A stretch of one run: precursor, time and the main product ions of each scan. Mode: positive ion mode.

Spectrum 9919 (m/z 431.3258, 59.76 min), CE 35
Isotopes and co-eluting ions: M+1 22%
      m/z    Height
  142.082      1000
  372.316       275
  386.399        45
  387.414        98
  413.119        75

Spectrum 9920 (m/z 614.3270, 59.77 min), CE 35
      m/z    Height
  467.396       462
  485.203        88
  539.248        43
  564.192       154
  581.435        43
  582.295        92
  595.409       389
  596.388      1000

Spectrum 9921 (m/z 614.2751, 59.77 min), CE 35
      m/z    Height
  467.329       434
  485.157        69
  564.339        89
  582.296        62
  595.414       454
  596.363      1000

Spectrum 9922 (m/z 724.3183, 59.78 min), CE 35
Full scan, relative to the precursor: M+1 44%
      m/z    Height
  367.055        55
  417.297       359
  431.369        72
  449.490       126
  464.496        46
  492.406       118
  498.507        57
  566.451       162
  576.346        41
  577.294        79
  578.321       120
  595.273      1000
  600.310        89
  603.525        83
  607.518        47
  620.270        46
  648.364       102
  649.366       142
  663.298        96
  664.573        62
  688.348        40
  690.662        43
  705.448       124
  706.365       341
  707.336        67

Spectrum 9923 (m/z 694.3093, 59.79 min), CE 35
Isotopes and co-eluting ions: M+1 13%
      m/z    Height
  256.155        42
  273.110       198
  316.308        85
  373.246        46
  383.271        55
  402.311       106
  404.319        91
  473.326       163
  491.392        47
  529.356       139
  547.295       138
  564.261        57
  676.353      1000

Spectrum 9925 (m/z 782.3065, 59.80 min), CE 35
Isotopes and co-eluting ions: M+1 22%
      m/z    Height
  550.336        49
  560.450       110
  578.253       242
  635.371      1000
  653.322       832
  707.451       238
  764.497       120

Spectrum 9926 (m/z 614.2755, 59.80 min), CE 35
      m/z    Height
  435.036        46
  467.289       565
  485.180       106
  539.350        55
  564.413        95
  581.330        44
  582.179        57
  595.648       562
  596.426      1000

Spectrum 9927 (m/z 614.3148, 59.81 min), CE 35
      m/z    Height
  467.320       427
  485.280        94
  564.364        96
  582.350        82
  595.518       338
  596.395      1000

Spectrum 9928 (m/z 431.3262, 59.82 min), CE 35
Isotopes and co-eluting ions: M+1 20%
      m/z    Height
  142.090      1000
  372.247       301
  387.427        89
  413.257        83

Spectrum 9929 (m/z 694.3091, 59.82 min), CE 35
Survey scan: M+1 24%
      m/z    Height
  273.270       103
  316.351        52
  355.306        43
  401.421        42
  402.403        61
  404.309        66
  473.337       139
  529.359       195
  547.305       109
  564.581        56
  632.632        42
  676.330      1000

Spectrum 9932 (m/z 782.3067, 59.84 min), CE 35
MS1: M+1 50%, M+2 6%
      m/z    Height
  550.310        47
  560.323       137
  578.277       260
  635.401      1000
  653.348       906
  707.420       216
  764.373        81

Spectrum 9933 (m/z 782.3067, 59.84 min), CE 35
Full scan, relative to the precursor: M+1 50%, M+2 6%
      m/z    Height
  550.341        41
  560.342       110
  561.269        68
  578.270       235
  579.339       134
  635.365       975
  636.401       527
  653.343      1000
  654.310       482
  707.315       235
  708.345       133
  764.464        75
  765.372        58

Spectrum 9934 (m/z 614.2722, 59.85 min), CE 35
      m/z    Height
  467.340       529
  485.190        91
  564.289       110
  582.416        47
  595.537       273
  596.391      1000

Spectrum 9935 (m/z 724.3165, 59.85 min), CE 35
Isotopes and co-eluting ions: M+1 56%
      m/z    Height
  401.231        45
  578.771        48
  579.381       544
  596.343       128
  597.334       192
  633.434        76
  708.357      1000

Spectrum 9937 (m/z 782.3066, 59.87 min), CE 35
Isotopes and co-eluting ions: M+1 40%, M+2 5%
      m/z    Height
  550.372        44
  560.330       139
  578.317       250
  635.376      1000
  653.350       834
  707.359       240
  764.435        78

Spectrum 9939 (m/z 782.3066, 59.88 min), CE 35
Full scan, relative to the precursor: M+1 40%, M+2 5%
      m/z    Height
  550.292        42
  560.338       113
  561.322        67
  578.283       244
  579.305       116
  635.400       893
  636.395       511
  653.360      1000
  654.365       396
  707.377       246
  708.349       125
  764.376        96
  765.515        53

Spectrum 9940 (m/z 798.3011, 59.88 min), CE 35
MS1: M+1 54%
      m/z    Height
  453.186        46
  566.371        40
  576.311       113
  593.244        44
  594.385       273
  650.697        76
  651.386       578
  667.763        93
  668.486       256
  669.332      1000
  705.330        52
  722.264        55
  723.351       164
  753.357        74
  779.601        75
  780.412       406

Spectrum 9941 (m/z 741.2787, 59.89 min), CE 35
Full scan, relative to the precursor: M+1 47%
      m/z    Height
  433.326        80
  443.333        40
  508.351        44
  570.237        86
  593.322       438
  594.324       950
  611.255       602
  612.347       389
  665.368       188
  666.379        60
  705.486        49
  722.384       312
  723.401      1000

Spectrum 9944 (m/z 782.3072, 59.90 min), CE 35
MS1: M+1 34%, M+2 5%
      m/z    Height
  560.362       103
  561.318        62
  578.284       246
  579.376        92
  635.425       978
  636.404       380
  653.369      1000
  654.349       320
  707.349       237
  708.325        93
  764.394        92
  765.417        41

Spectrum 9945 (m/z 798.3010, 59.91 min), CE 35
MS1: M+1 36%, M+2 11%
      m/z    Height
  566.383        44
  576.366       120
  593.313        58
  594.432       208
  651.293       652
  667.307        44
  668.523       286
  669.384      1000
  705.479        46
  723.413       128
  753.487        43
  779.752        74
  780.522       399

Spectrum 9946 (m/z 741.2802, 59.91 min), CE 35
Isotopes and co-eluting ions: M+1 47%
      m/z    Height
  433.289        91
  434.383        45
  570.371        52
  576.405        41
  593.261       284
  594.378      1000
  611.317       522
  612.343       341
  665.332       144
  666.405        83
  722.481       308
  723.400       800

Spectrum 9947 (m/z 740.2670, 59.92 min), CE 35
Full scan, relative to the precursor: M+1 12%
      m/z    Height
  341.142        48
  433.329       194
  508.240        73
  565.429        45
  570.262       131
  592.468        98
  593.441       670
  610.434       225
  611.413      1000
  647.323        92
  665.462       347
  721.667       175
  722.501       393

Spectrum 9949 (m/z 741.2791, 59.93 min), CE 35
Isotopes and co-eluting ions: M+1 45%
      m/z    Height
  433.287        90
  570.306        82
  593.320       335
  594.430      1000
  611.306       521
  612.405       402
  665.297       156
  666.256        62
  722.523       302
  723.380       769

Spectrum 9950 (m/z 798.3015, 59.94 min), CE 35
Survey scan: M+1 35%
      m/z    Height
  566.449        48
  576.292       115
  593.432        78
  594.373       211
  650.672        90
  651.420       618
  668.561       344
  669.431      1000
  705.306        41
  723.418       142
  753.472        59
  779.565        48
  780.414       309

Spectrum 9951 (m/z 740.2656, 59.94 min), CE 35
      m/z    Height
  433.328       190
  443.272        41
  508.025        62
  570.396       108
  575.510        64
  593.242       710
  610.350       155
  611.318      1000
  647.290        64
  665.376       320
  721.557        98
  722.402       301

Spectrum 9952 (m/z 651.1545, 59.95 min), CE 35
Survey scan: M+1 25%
      m/z    Height
  271.158      1000
  519.295       552
  565.254        44
  632.437        46

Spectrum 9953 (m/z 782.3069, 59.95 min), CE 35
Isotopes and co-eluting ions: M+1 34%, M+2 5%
      m/z    Height
  551.399        44
  560.337        42
  561.389       100
  562.388        93
  578.428        93
  579.314       206
  580.395       128
  635.486       218
  636.479       928
  637.431       616
  653.348       184
  654.372      1000
  655.383       517
  707.558        43
  708.326       211
  709.330       163
  765.422       124
  766.501        85

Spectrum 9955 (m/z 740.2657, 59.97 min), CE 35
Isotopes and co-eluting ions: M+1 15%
      m/z    Height
  341.232        47
  433.304       298
  435.408        56
  491.317        48
  508.129        62
  565.388        51
  570.367       155
  592.368        69
  593.346       637
  610.455       177
  611.325      1000
  647.247       108
  665.411       433
  721.344        83
  722.420       407

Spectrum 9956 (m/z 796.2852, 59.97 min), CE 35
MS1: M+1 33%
      m/z    Height
  564.284        47
  574.367        61
  592.310       321
  649.278       155
  667.394      1000
  721.327       146
  752.399       214
  778.358        87

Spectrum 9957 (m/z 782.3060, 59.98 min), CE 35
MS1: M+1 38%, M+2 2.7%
      m/z    Height
  561.324       105
  562.368        91
  578.198        62
  579.319       263
  580.332       117
  635.388       172
  636.432      1000
  637.407       618
  653.285       206
  654.397       980
  655.313       540
  690.254        44
  708.354       215
  709.413       152
  765.387       147
  766.407        84

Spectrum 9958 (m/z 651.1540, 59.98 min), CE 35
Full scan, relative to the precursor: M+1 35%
      m/z    Height
  271.107      1000
  433.144        59
  519.161       618
  565.237        47
  633.328        47

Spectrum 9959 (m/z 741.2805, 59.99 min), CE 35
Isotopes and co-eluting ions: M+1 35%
      m/z    Height
  320.176        48
  449.241        78
  577.399        86
  594.365      1000
  595.442       810
  612.258       621
  613.359       306
  666.363        62
  667.390        58
  706.452        66
  723.410       893
  724.317       835

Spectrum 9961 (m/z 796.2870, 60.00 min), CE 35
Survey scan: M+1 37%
      m/z    Height
  564.331        72
  574.316        91
  592.303       301
  649.332       163
  667.348      1000
  721.352       114
  752.448        94
  778.250       102

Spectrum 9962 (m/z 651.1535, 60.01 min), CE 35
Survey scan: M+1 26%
      m/z    Height
  271.056      1000
  433.100        69
  518.626        44
  519.248       613
  565.275        53
  632.523        50

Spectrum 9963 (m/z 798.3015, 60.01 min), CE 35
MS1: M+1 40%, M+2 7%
      m/z    Height
  566.241        51
  576.263        61
  577.378        49
  594.313       202
  595.260        77
  651.388       362
  652.387       168
  669.386      1000
  670.453       379
  723.360       121
  724.353        68
  780.444       113
  781.387        95

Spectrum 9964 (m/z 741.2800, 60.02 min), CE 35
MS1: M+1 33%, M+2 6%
      m/z    Height
  449.211        48
  594.272      1000
  595.361       490
  611.483        96
  612.369       485
  613.335       220
  666.374        91
  667.338        51
  723.378       787
  724.465       606

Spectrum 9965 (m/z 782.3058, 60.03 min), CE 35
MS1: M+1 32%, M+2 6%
      m/z    Height
  361.182        63
  561.338        68
  562.423        80
  578.225        79
  579.314       202
  580.371       160
  635.333       175
  636.434       922
  637.457       650
  653.342       165
  654.363      1000
  655.432       538
  708.342       216
  709.410       156
  765.386       151
  766.349       124

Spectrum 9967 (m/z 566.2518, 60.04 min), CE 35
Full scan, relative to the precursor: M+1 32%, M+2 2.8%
      m/z    Height
  271.103        62
  272.112        56
  388.416        55
  419.291       299
  420.326        68
  436.246        46
  437.358       114
  473.330        86
  491.311        60
  548.293      1000

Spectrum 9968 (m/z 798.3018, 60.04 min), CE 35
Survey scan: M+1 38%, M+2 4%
      m/z    Height
  576.311        44
  594.263       201
  595.390        61
  651.379       307
  652.414       117
  669.321      1000
  670.392       293
  723.362       104
  724.478        45
  780.429       122
  781.448        45

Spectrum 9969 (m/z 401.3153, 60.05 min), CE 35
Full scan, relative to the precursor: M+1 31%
      m/z    Height
  174.066       119
  176.041      1000
  188.047        90
  272.313        57
  300.362        80
  342.304       252

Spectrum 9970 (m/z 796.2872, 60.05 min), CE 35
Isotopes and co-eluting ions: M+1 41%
      m/z    Height
  564.365        45
  574.225        61
  592.319       344
  649.389       179
  667.310      1000
  721.316        96
  752.507        70
  778.275        75

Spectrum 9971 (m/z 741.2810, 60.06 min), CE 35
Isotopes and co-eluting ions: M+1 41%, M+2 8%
      m/z    Height
  259.305        41
  273.259        43
  320.186        99
  449.217        54
  577.216        62
  593.581        90
  594.333       876
  595.401      1000
  611.723       148
  612.381       700
  613.330       505
  666.445       124
  667.453        93
  706.293        42
  723.387       707
  724.416       985

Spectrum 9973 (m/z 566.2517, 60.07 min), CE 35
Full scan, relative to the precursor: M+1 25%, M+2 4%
      m/z    Height
  271.142        50
  272.074        43
  419.256       311
  437.299        64
  473.352        66
  491.303        43
  548.286      1000

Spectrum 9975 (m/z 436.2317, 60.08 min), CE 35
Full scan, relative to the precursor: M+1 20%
      m/z    Height
  217.198        57
  262.248        43
  290.244       339
  300.350        56
  306.169        48
  318.193       400
  400.417        42
  418.287      1000

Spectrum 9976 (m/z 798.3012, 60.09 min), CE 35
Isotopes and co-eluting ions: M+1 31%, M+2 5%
      m/z    Height
  594.314       210
  595.317        54
  651.379       231
  652.395        75
  669.340      1000
  670.373       253
  723.364       110
  780.396        79

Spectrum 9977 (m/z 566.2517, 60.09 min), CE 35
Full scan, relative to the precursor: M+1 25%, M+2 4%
      m/z    Height
  179.040        45
  261.254        87
  420.495       155
  421.315      1000
  438.513        91
  439.332       243
  493.347       117
  549.242       441
  550.273       401

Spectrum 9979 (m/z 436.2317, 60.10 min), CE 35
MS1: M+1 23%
      m/z    Height
  217.127        62
  290.185       286
  300.313        51
  306.159        44
  318.165       399
  418.268      1000

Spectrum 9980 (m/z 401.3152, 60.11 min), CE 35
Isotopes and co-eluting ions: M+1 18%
      m/z    Height
  174.133       126
  176.057      1000
  188.107        77
  272.309        48
  300.261        83
  342.263       233

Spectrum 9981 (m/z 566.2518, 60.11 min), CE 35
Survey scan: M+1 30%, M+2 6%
      m/z    Height
  271.201        54
  272.145        41
  419.176       311
  436.259        47
  437.258        68
  473.245        69
  491.430        41
  548.251      1000

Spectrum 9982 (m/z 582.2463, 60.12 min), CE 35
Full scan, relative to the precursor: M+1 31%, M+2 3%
      m/z    Height
  191.069       149
  229.146        94
  245.117       101
  257.162       136
  265.075        71
  275.163       128
  291.212        78
  299.354       116
  306.130       102
  307.125        96
  309.288       110
  311.038       195
  324.140       118
  332.203       106
  350.238       105
  360.208        80
  365.176       113
  378.240        96
  417.362       180
  435.263      1000
  436.259       264
  453.224       997
  454.333       203
  489.261       109
  507.283       362
  508.334       109
  564.279       619
  565.322       217

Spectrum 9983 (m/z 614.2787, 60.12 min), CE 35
      m/z    Height
  435.224        66
  467.300       542
  485.338        69
  564.318       395
  595.558       197
  596.479      1000

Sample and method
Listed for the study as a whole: Petroselinum crispum, blank sample
Instrument: LTQ-FT (Thermo Fisher Scientific)
Run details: treatment: cultivation shelf grown; tissue: root; organism: Petroselinum crispum
Project: LC-MS analysis of parsley
Accession: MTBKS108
